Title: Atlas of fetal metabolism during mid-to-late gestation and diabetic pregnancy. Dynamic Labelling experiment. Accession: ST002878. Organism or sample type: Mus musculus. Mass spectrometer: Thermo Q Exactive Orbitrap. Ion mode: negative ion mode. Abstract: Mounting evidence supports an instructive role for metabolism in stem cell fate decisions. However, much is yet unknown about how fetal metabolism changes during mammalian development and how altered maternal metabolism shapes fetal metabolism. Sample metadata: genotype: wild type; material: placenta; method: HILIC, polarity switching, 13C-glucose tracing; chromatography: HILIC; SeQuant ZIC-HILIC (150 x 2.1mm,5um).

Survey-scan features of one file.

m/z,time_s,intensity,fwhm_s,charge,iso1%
288.0706,199,1.7e4,22,-,-
208.9846,199,1.4e4,39,-,-
134.8636,199,1.4e4,48,-,-
214.0702,199,1.0e4,38,-,-
322.0760,202,6.1e4,64,-,-
180.0401,202,6.0e4,42,-,-
200.0012,202,4.1e4,16,-,-
236.0223,202,4.0e4,13,-,-
90.0174,202,2.6e4,26,-,-
214.0345,202,2.4e4,19,-,-
225.0870,202,2.3e4,67,-,-
190.0359,202,2.3e4,42,-,-
302.0654,202,2.0e4,22,-,-
207.0862,202,1.6e4,32,-,-
286.9112,202,1.4e4,35,-,-
417.1781,202,1.1e4,16,-,-
134.8932,202,1.1e4,29,-,-
256.0929,202,9.1e3,23,-,-
155.0448,205,1.6e5,42,-,-
215.0662,205,1.1e5,61,-,-
246.0562,205,8.3e4,51,-,-
276.9307,205,8.1e4,142,-,-
221.0291,205,5.1e4,19,-,-
196.0638,205,4.2e4,51,-,-
119.0488,205,3.7e4,51,-,-
224.0118,205,3.2e4,48,-,-
248.0531,205,3.0e4,58,-,-
249.0543,205,2.1e4,55,-,-
185.0112,205,1.9e4,13,-,-
257.0768,205,1.7e4,32,-,-
312.9073,205,1.7e4,42,-,-
191.0284,205,1.6e4,38,-,-
107.0430,205,1.3e4,93,-,-
94.9760,205,1.2e4,97,-,-
226.0087,205,1.2e4,29,-,-
437.0726,205,1.1e4,19,-,-
254.0792,205,1.0e4,19,-,-
221.0919,205,1.0e4,13,-,-
224.0552,208,1.7e4,22,-,-
109.0281,208,1.3e4,32,-,-
400.1203,208,1.2e4,29,-,-
163.9863,208,9.6e3,29,-,-
278.9278,208,9.3e3,32,-,-
316.8785,212,1.7e4,45,-,-
136.0185,212,1.3e4,25,-,-
276.0609,212,1.2e4,23,-,-
240.0842,215,6.0e4,64,-,-
167.0154,215,3.5e4,13,-,-
370.9537,215,3.0e4,29,-,-
164.0009,215,2.6e4,19,-,-
353.0323,218,2.2e5,13,-,-
161.0077,218,1.8e5,19,-,-
356.0280,218,1.5e5,16,1,14
79.9555,218,1.1e5,26,-,-
88.0390,218,1.1e5,48,1,12
379.0141,218,9.7e4,16,-,-
146.0808,218,4.9e4,61,-,-
236.0551,218,4.3e4,19,-,-
380.9042,218,2.8e4,135,-,-
166.0226,218,2.7e4,25,-,-
243.0800,218,2.3e4,51,-,-
210.9851,218,2.2e4,16,-,-
298.9693,218,1.9e4,16,-,-
157.0102,218,1.8e4,16,-,-
138.9999,218,1.6e4,13,-,-
273.0464,218,1.4e4,26,-,-
180.0322,221,1.2e5,42,-,-
187.9985,221,9.9e4,32,-,-
167.0160,221,3.9e4,22,-,-
222.9906,221,3.2e4,13,-,-
106.9793,221,2.9e4,35,-,-
440.8709,221,2.4e4,110,-,-
175.0599,221,2.3e4,22,-,-
309.1116,221,2.1e4,87,-,-
200.9499,221,1.4e4,100,-,-
92.0240,221,1.2e4,19,-,-
332.1438,221,9.0e3,32,-,-
210.0431,224,2.9e4,32,-,-
166.0456,224,2.8e4,38,-,-
199.9528,224,2.3e4,145,-,-
166.0074,224,2.0e4,22,-,-
100.0026,224,1.9e4,45,-,-
328.1545,224,1.5e4,97,-,-
93.9710,224,1.3e4,16,-,-
133.0644,224,1.2e4,84,-,-
80.0103,224,1.1e4,19,-,-
155.0335,224,1.0e4,32,-,-
124.0502,224,1.0e4,32,-,-
135.0437,228,8.6e4,32,-,-
163.0386,228,8.4e4,51,-,-
185.0554,228,6.5e4,52,-,-
202.0709,228,4.2e4,131,-,-
251.0776,228,4.0e4,32,-,-
377.1044,228,3.2e4,29,-,-
123.0549,228,2.9e4,129,-,-
133.0490,228,2.6e4,38,-,-
178.0530,228,2.1e4,77,-,-
107.0236,228,1.7e4,96,-,-
240.1423,228,1.6e4,106,-,-
180.0124,228,1.6e4,13,-,-
227.9913,228,1.4e4,22,-,-
118.0032,228,1.4e4,110,-,-
298.1592,228,1.3e4,35,-,-
175.0234,228,1.3e4,22,-,-
355.0602,228,1.3e4,19,-,-
257.9238,231,5.0e4,146,-,-
261.0539,231,3.5e4,68,-,-
203.0314,231,3.4e4,19,-,-
216.0868,231,3.0e4,74,-,-
126.9035,231,2.5e4,116,-,-
131.0529,231,2.0e4,35,-,-
169.0603,231,1.7e4,45,-,-
139.0498,231,1.6e4,61,-,-
164.0566,234,5.3e4,26,-,-
259.9198,234,4.1e4,142,-,-
265.0435,234,3.8e4,16,-,-
258.0612,234,1.9e4,19,-,-
279.0671,237,6.4e4,19,-,-
231.0434,237,5.4e4,45,-,-
253.1296,237,4.0e4,32,-,-
288.0885,237,3.3e4,13,-,-
190.0165,237,3.1e4,26,-,-
336.0713,237,2.6e4,26,-,-
326.1234,241,1.6e5,58,-,-
89.0130,241,1.5e5,26,-,-
217.0514,241,1.1e5,20,-,-
425.1092,241,6.0e4,87,-,-
296.0990,241,5.6e4,32,-,-
133.0299,241,4.1e4,26,-,-
200.0599,241,3.1e4,26,-,-
197.0555,241,2.8e4,45,-,-
353.1144,241,2.3e4,20,-,-
129.0178,244,1.8e5,48,-,-
156.1015,244,1.8e5,39,-,-
71.0124,244,1.7e5,33,-,-
201.0562,244,1.6e5,29,-,-
341.0783,244,1.5e5,23,-,-
351.1313,244,8.4e4,13,-,-
279.0380,244,8.2e4,29,-,-
271.9739,244,7.8e4,26,1,31
408.1397,244,7.6e4,17,-,-
204.0629,244,6.7e4,20,-,-
287.9887,244,6.5e4,26,-,-
258.0781,244,6.0e4,20,-,-
338.0360,244,6.0e4,17,-,-
192.0004,244,5.9e4,23,-,-
94.0373,244,5.6e4,23,-,-
203.1024,244,5.5e4,42,-,-
340.0820,244,4.7e4,13,-,-
289.0362,244,4.6e4,23,-,-
372.9692,244,4.4e4,26,-,-
90.0172,244,4.4e4,26,-,-
366.9615,244,4.3e4,20,-,-
289.9845,244,3.9e4,23,-,-
110.0345,244,3.3e4,45,-,-
375.1582,244,3.3e4,23,-,-
165.0680,244,2.7e4,20,-,-
262.0858,244,2.3e4,32,-,-
192.9967,247,2.2e5,26,-,-
224.0217,247,1.7e5,39,-,-
89.0169,247,1.3e5,23,-,-
350.1079,247,1.3e5,36,-,-
89.0287,247,1.3e5,26,-,-
293.0326,247,1.1e5,13,-,-
232.9235,247,1.1e5,26,-,-
348.9517,247,7.5e4,20,-,-
300.1111,247,5.4e4,20,-,-
150.0214,247,5.3e4,23,-,-
272.9714,247,5.2e4,26,-,-
226.9673,247,4.7e4,13,-,-
343.0942,247,4.7e4,20,-,-
251.0586,247,3.9e4,55,-,-
327.0839,247,3.8e4,39,-,-
281.0350,247,3.8e4,23,-,-
282.1338,247,3.7e4,64,-,-
300.0384,247,3.2e4,26,-,-
316.1754,247,3.2e4,23,-,-
228.2037,247,2.8e4,29,-,-
161.0633,247,2.7e4,23,-,-
237.0038,247,2.4e4,26,-,-
200.0553,247,2.3e4,36,-,-
180.0652,247,2.3e4,64,-,-
135.0647,247,2.2e4,33,-,-
307.1654,247,2.1e4,89,-,-
199.0364,250,1.7e5,26,-,-
89.0140,250,1.7e5,29,-,-
245.0767,250,1.4e5,29,-,-
217.0341,250,1.1e5,23,-,-
89.0336,250,1.1e5,29,-,-
89.0353,250,9.7e4,23,-,-
114.0227,250,9.7e4,26,-,-
172.0965,250,8.7e4,77,-,-
188.0550,250,7.5e4,33,-,-
328.0441,250,7.3e4,42,-,-
89.0152,250,6.5e4,26,-,-
222.0103,250,5.6e4,16,-,-
148.9896,250,5.0e4,23,-,-
188.0596,250,4.2e4,23,-,-
248.1493,250,4.1e4,45,-,-
390.1565,250,3.9e4,13,-,-
